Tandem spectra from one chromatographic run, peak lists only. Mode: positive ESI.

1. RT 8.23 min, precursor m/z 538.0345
strong (>30%): 261.007 199.024 227.020
medium (5-30%): 538.033 211.996 245.984 262.010 263.003 213.003
weak (<5%): 214.011

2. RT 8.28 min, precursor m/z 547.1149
strong (>30%): 547.113 467.138
medium (5-30%): 434.158 468.141 500.116 485.093 435.161 291.145 501.073 469.138

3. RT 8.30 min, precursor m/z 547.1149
strong (>30%): 547.113 467.138
medium (5-30%): 434.157 468.141 500.119 485.094 435.161 469.137 291.143 531.120

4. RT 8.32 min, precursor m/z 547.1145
strong (>30%): 467.138 547.113 434.159
medium (5-30%): 468.141 500.116 485.095 435.162 469.137
weak (<5%): 291.145 486.096

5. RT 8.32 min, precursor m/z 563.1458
strong (>30%): 181.085 563.144 363.040
medium (5-30%): 300.029 232.097 364.043 531.119 182.089 365.039
weak (<5%): 281.041

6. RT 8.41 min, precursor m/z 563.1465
strong (>30%): 563.145 181.086 363.041
medium (5-30%): 281.041 232.097 300.029 261.008 364.044 354.018 182.089

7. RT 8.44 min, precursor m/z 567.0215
strong (>30%): 354.016 338.992 307.020 520.024 487.045 567.020
medium (5-30%): 355.019 339.995 181.086 565.144

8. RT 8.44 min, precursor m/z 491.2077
strong (>30%): 261.007 231.207 199.025 491.206 227.020 184.170
medium (5-30%): 211.996 213.196 245.984 262.010

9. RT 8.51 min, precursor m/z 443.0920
strong (>30%): 183.092 261.007 199.024 227.019
medium (5-30%): 211.996 245.984 184.095 443.091 213.002 262.010

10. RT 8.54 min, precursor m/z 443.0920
strong (>30%): 183.091 261.007 199.024
medium (5-30%): 227.019 211.996 245.983 184.095 443.091 213.002 262.010

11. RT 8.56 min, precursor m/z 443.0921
strong (>30%): 183.092 261.007 199.024
medium (5-30%): 227.019 211.996 245.984 443.091 184.095 262.010 213.003

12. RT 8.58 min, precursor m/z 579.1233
strong (>30%): 517.103 579.121
medium (5-30%): 518.106 499.148 519.102 181.086 532.128 363.040
weak (<5%): 500.149 502.080

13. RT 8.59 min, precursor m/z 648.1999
strong (>30%): 648.198 517.103 261.007
medium (5-30%): 181.086 531.119 532.127 518.108 363.040 499.146 501.132

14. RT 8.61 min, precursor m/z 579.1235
strong (>30%): 517.103 579.121
medium (5-30%): 518.106 499.146 519.102 181.086 532.127 363.040 500.150
weak (<5%): 484.123

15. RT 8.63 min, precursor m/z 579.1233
strong (>30%): 517.103 579.122
medium (5-30%): 518.107 499.146 519.101 181.086 532.127 363.040
weak (<5%): 500.150 484.124

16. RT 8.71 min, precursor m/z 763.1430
strong (>30%): 763.142 455.139 503.142
medium (5-30%): 456.143 504.145 441.123 475.148 505.140 457.143 291.146

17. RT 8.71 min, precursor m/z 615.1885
strong (>30%): 615.187 181.086 363.042 531.121
medium (5-30%): 517.104 300.030 232.096 532.123 364.044 182.089

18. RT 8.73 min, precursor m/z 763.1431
strong (>30%): 763.139 455.138 503.142
medium (5-30%): 456.142 504.143 441.122 505.143 475.145 457.142
weak (<5%): 291.145

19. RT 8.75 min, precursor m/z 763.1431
strong (>30%): 763.141 455.139 503.142
medium (5-30%): 456.143 504.145 441.123 475.147 505.138 291.145
weak (<5%): 442.126

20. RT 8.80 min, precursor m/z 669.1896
strong (>30%): 669.187 181.086 363.041
medium (5-30%): 531.119 300.029 291.145 232.097 364.043 532.125 121.065

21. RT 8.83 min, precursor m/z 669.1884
strong (>30%): 669.186 181.086 363.041 531.119
medium (5-30%): 300.029 232.097 364.043 182.090 121.065 532.121

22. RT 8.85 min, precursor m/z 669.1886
strong (>30%): 669.186 181.085 363.040
medium (5-30%): 531.117 232.096 300.029 532.119 364.043 121.065 291.145

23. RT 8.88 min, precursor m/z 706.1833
strong (>30%): 706.181 531.119 181.086 363.040
medium (5-30%): 232.097 532.121 300.030 364.042 533.116 365.036

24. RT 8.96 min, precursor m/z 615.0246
strong (>30%): 355.023 280.033 615.023 307.020 261.007
medium (5-30%): 338.992 354.015 227.019 199.025 327.029

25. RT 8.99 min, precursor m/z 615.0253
strong (>30%): 355.023 615.023 280.034 307.021 261.007
medium (5-30%): 338.992 199.024 227.020 356.026 354.016

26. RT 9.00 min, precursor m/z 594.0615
strong (>30%): 261.007 227.020
medium (5-30%): 199.024 334.059 594.060 245.984 262.010 211.996 263.004
weak (<5%): 213.003

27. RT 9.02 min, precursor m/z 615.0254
strong (>30%): 355.024 615.023 280.033 307.021 261.007
medium (5-30%): 338.993 327.029 199.025 227.020 354.016

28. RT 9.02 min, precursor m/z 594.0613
strong (>30%): 261.007
medium (5-30%): 227.020 334.060 199.025 594.059 262.010 211.996 263.004 245.985 105.069

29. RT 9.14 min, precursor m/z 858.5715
strong (>30%): 585.363 512.311 312.159 586.367
medium (5-30%): 330.170 555.366 397.211 513.313 348.180 384.203

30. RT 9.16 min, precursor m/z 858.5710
strong (>30%): 585.364 312.159 512.311
medium (5-30%): 586.367 330.170 555.365 397.212 513.314 348.181 556.370

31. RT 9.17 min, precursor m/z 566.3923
strong (>30%): 296.194 244.214
medium (5-30%): 179.128 223.141 211.118 157.146 266.196 297.197 312.159 227.212

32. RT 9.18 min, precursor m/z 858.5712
strong (>30%): 585.364 512.312 312.159
medium (5-30%): 586.367 330.170 555.366 397.212 513.315 348.181 384.204

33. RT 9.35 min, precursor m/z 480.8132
strong (>30%): 313.203 217.113 244.214 313.705 344.209 414.206
medium (5-30%): 208.108 432.217 344.710 157.146

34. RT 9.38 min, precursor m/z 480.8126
strong (>30%): 313.203 217.114 344.209 244.215 313.705 414.206
medium (5-30%): 432.216 344.711 208.108 157.145

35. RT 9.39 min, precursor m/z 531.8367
strong (>30%): 395.233 404.239 395.734
medium (5-30%): 404.739 396.235 405.242
weak (<5%): 396.735 397.233 302.186

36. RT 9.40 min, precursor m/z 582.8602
strong (>30%): 395.233 582.859 395.734 404.238
medium (5-30%): 404.740 396.237
weak (<5%): 405.241 376.260 343.128 397.231

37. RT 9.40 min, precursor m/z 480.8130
strong (>30%): 313.204 217.114 344.210 244.215 313.706 432.216
medium (5-30%): 414.206 344.711 208.108 157.147

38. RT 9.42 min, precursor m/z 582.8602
strong (>30%): 395.233 582.858 395.735 404.239
medium (5-30%): 404.740 396.236 405.239
weak (<5%): 376.260 581.126 396.737

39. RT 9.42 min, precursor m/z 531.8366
strong (>30%): 395.233 404.238 395.734
medium (5-30%): 404.740 396.235 405.240
weak (<5%): 396.736 397.230 437.019 465.012

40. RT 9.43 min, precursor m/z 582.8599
strong (>30%): 395.233 404.238 582.859 395.734
medium (5-30%): 404.740 396.236 405.241 581.126 376.259
weak (<5%): 234.059

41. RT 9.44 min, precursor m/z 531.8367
strong (>30%): 395.233 395.734 404.239
medium (5-30%): 404.741 396.236 405.240
weak (<5%): 396.738 405.741 397.229

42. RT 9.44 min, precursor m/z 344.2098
strong (>30%): 313.204 328.034 313.705 217.113 313.009
medium (5-30%): 295.053 208.108 294.046 329.036 322.209

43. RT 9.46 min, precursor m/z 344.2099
strong (>30%): 313.204 328.033 313.705 313.010 217.114
medium (5-30%): 295.053 208.108 329.036 294.045 226.118

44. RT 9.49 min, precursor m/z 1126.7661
strong (>30%): 376.259
medium (5-30%): 377.263 751.511 752.514
weak (<5%): 378.265 753.518 394.270

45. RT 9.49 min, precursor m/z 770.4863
strong (>30%): 398.241 395.233 376.260
medium (5-30%): 582.858 404.238 393.286 395.735 583.360 399.245 404.740

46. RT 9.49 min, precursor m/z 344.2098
strong (>30%): 313.203 217.114 328.032 313.705 313.010
medium (5-30%): 295.054 208.108 322.208 330.151 226.118

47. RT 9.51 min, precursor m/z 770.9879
strong (>30%): 398.241
medium (5-30%): 395.233 376.259 582.859 395.734 583.361 404.238 393.286 399.245
weak (<5%): 404.740

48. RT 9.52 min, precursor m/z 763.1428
strong (>30%): 763.140 503.142 261.007 376.259 475.147
medium (5-30%): 504.144 317.052 227.019 485.131 199.025

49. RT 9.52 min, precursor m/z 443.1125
strong (>30%): 261.007 199.024 195.113
medium (5-30%): 211.996 227.019 245.983 262.010 167.118 263.002 213.005

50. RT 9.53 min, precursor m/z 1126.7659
strong (>30%): 376.259
medium (5-30%): 377.262 751.511 752.514
weak (<5%): 394.270 753.517 378.266

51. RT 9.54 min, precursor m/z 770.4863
strong (>30%): 398.241 376.259
medium (5-30%): 395.232 399.245 582.858 393.285 583.359 404.238 395.734 377.263

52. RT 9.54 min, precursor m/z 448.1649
strong (>30%): 261.007 199.025
medium (5-30%): 227.019 211.996 245.984 188.164 262.009 376.260 213.004 263.005

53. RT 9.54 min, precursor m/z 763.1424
strong (>30%): 763.141 503.142 261.008 376.259
medium (5-30%): 475.148 317.052 227.019 504.143 485.132 181.086

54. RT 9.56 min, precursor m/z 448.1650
strong (>30%): 261.007 199.025
medium (5-30%): 227.020 211.997 245.984 262.010 188.165 263.003 448.163 200.027

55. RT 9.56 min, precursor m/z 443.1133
strong (>30%): 261.007 199.024
medium (5-30%): 195.112 227.020 211.996 245.984 262.010 167.118 213.002 263.003

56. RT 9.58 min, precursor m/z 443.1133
strong (>30%): 261.007 199.025 195.113
medium (5-30%): 227.019 211.996 245.983 262.010 167.119 213.003 263.005

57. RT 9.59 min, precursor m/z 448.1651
strong (>30%): 261.007 199.025
medium (5-30%): 227.019 211.995 245.984 262.010 188.164 213.002 263.003 86.096

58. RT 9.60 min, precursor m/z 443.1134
strong (>30%): 261.007 195.112 199.025
medium (5-30%): 211.995 227.020 245.984 262.010 263.004 167.117 213.002

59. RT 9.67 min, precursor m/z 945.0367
strong (>30%): 425.017 379.012 473.021 215.019
medium (5-30%): 426.021 407.007 380.015 427.016 474.026 381.010

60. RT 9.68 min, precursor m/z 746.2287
strong (>30%): 244.214 425.018 379.012 157.146
medium (5-30%): 215.019 473.022 227.211 245.217 380.016 363.989

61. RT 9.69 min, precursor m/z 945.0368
strong (>30%): 425.018 379.012 473.020 215.019
medium (5-30%): 426.021 407.007 380.016 427.016 474.024 381.011

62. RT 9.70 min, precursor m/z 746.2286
strong (>30%): 244.215 425.018 379.012 157.146
medium (5-30%): 215.019 473.021 227.212 426.019 245.217 363.991

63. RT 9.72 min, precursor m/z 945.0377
strong (>30%): 425.018 379.013 473.021 215.019
medium (5-30%): 426.022 407.008 380.016 427.015 381.013 474.024

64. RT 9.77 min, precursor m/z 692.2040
strong (>30%): 692.202 181.086 363.040 144.081
medium (5-30%): 531.118 549.130 300.028 232.097 521.134 532.121

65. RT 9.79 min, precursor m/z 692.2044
strong (>30%): 692.202 181.086 144.081 363.041
medium (5-30%): 531.119 549.130 300.029 232.097 532.125 521.136

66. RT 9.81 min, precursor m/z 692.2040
strong (>30%): 692.203 181.086 144.081 363.040 531.120
medium (5-30%): 549.130 300.029 232.096 532.122 521.135

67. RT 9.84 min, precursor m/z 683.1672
strong (>30%): 181.086 683.167 483.061
medium (5-30%): 232.097 420.050 651.139 484.065 182.089 215.019
weak (<5%): 485.058

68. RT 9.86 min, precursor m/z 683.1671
strong (>30%): 181.086 683.165 483.061
medium (5-30%): 232.097 409.174 420.050 182.089 215.020 484.064 651.142

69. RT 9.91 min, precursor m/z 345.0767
strong (>30%): 261.007 199.024 211.996
medium (5-30%): 227.019 245.984 262.009 263.003 228.999 213.003 171.029

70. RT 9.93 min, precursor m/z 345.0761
strong (>30%): 261.007 199.024
medium (5-30%): 211.996 227.019 245.984 262.009 263.003 171.030 229.000 213.002

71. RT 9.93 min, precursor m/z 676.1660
strong (>30%): 289.979
medium (5-30%): 291.976 290.982

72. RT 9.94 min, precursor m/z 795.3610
strong (>30%): 409.174
medium (5-30%): 410.178 795.360
weak (<5%): 411.181

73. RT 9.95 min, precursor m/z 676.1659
strong (>30%): 289.980
medium (5-30%): 291.976 290.983
weak (<5%): 274.957 331.131

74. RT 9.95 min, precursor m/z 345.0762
strong (>30%): 261.007 199.025
medium (5-30%): 211.996 227.019 245.983 262.009 263.004 228.998 213.003 171.030

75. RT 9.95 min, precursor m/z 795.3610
strong (>30%): 409.175
medium (5-30%): 410.179 795.361
weak (<5%): 411.181

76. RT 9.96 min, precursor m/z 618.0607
strong (>30%): 261.007 199.025 227.020
medium (5-30%): 618.059 358.059 262.010 211.996 245.984 263.004 409.174

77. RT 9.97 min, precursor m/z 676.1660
strong (>30%): 289.979
medium (5-30%): 290.982 291.976
weak (<5%): 331.131

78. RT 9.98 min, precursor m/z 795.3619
strong (>30%): 409.175
medium (5-30%): 410.178 795.360
weak (<5%): 411.182

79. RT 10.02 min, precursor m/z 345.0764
strong (>30%): 261.007 199.024
medium (5-30%): 211.996 227.019 245.984 262.010 263.003 213.002 171.030 214.011

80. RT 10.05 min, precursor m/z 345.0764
strong (>30%): 261.008 199.025
medium (5-30%): 211.996 227.020 245.984 262.010 263.003 213.003
weak (<5%): 214.012 200.029

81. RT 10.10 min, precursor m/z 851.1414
strong (>30%): 851.138 517.103 532.126
medium (5-30%): 499.147 437.193 518.108 533.128 519.103 534.125
weak (<5%): 500.149

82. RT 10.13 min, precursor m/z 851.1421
strong (>30%): 517.105 532.128 499.148 518.107 437.194 533.130
medium (5-30%): 851.139 519.102 534.126 500.151

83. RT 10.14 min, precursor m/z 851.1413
strong (>30%): 851.138 517.103 532.126 437.193
medium (5-30%): 518.106 499.147 533.129 438.197 519.101 534.126

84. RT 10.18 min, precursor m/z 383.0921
strong (>30%): 383.091 321.072
medium (5-30%): 303.116 353.044 320.064 335.088 269.128 322.075 336.094 302.108

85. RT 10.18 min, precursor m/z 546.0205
strong (>30%): 231.014 528.010 228.999 546.019 486.000 274.003
medium (5-30%): 201.003 487.002 232.017 529.013

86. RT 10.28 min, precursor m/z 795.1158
strong (>30%): 276.948
medium (5-30%): 795.113 277.951 278.945
weak (<5%): 504.976 410.985 291.145 383.093 256.976 229.036

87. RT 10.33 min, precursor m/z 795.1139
strong (>30%): 276.948
medium (5-30%): 795.113 278.945 277.951 383.093
weak (<5%): 504.975 410.984 244.214 291.145 533.098

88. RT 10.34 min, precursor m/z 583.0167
strong (>30%): 240.015
medium (5-30%): 541.005 583.016 254.031 282.025 241.018 296.196 310.211 542.007 242.012

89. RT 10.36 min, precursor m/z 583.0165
strong (>30%): 240.015 541.006 583.017
medium (5-30%): 254.032 241.017 282.025 542.009 542.999 310.211 242.012

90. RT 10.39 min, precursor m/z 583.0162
strong (>30%): 240.014
medium (5-30%): 541.005 583.015 254.030 282.025 241.018 542.007 242.011 543.002 221.050

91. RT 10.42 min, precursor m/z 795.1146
strong (>30%): 291.145 795.114
medium (5-30%): 276.948 793.132 292.149 504.977 533.097 409.978 517.105 467.138

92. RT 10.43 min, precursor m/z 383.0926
strong (>30%): 383.092 321.074
medium (5-30%): 303.116 353.045 335.087 269.129 320.064 336.096 302.107 319.056

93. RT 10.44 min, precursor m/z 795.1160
strong (>30%): 291.145 795.113
medium (5-30%): 292.148 504.976 276.948 409.974 793.130
weak (<5%): 261.007 456.973 155.070

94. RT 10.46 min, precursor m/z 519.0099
strong (>30%): 261.007 199.025
medium (5-30%): 227.020 211.996 245.984 262.010 409.978 263.004 471.006 213.003

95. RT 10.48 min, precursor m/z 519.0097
strong (>30%): 261.007 199.024
medium (5-30%): 227.020 211.996 262.010 409.977 245.984 471.006 263.003
weak (<5%): 213.003

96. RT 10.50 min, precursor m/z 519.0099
strong (>30%): 261.007 199.025
medium (5-30%): 227.020 211.996 409.977 245.984 262.010 471.006 263.004
weak (<5%): 213.003

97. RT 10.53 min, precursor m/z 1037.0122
strong (>30%): 261.007
medium (5-30%): 519.009 262.010 471.007 263.004
weak (<5%): 425.001 452.996 227.019 331.012 520.011

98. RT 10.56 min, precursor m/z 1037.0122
strong (>30%): 261.007
medium (5-30%): 519.008 471.006 262.010 263.003
weak (<5%): 425.000 227.020 452.995 520.012 331.011

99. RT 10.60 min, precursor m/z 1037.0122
strong (>30%): 261.007
medium (5-30%): 262.010 471.006 519.010 263.004
weak (<5%): 425.001 452.996 227.020 199.024 520.011

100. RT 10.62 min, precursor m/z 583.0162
strong (>30%): 240.015 583.014 541.004 254.030
medium (5-30%): 448.004 282.025 293.220 542.007 241.019 221.050

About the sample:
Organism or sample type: Burkholderia
Mass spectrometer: impact
Strain: Burkholderia cenocepacia K56-2
Extract: ethyl acetate
Genotype: hmgA variant
Medium: LB
Project: Burkholderia trimethoprim LB
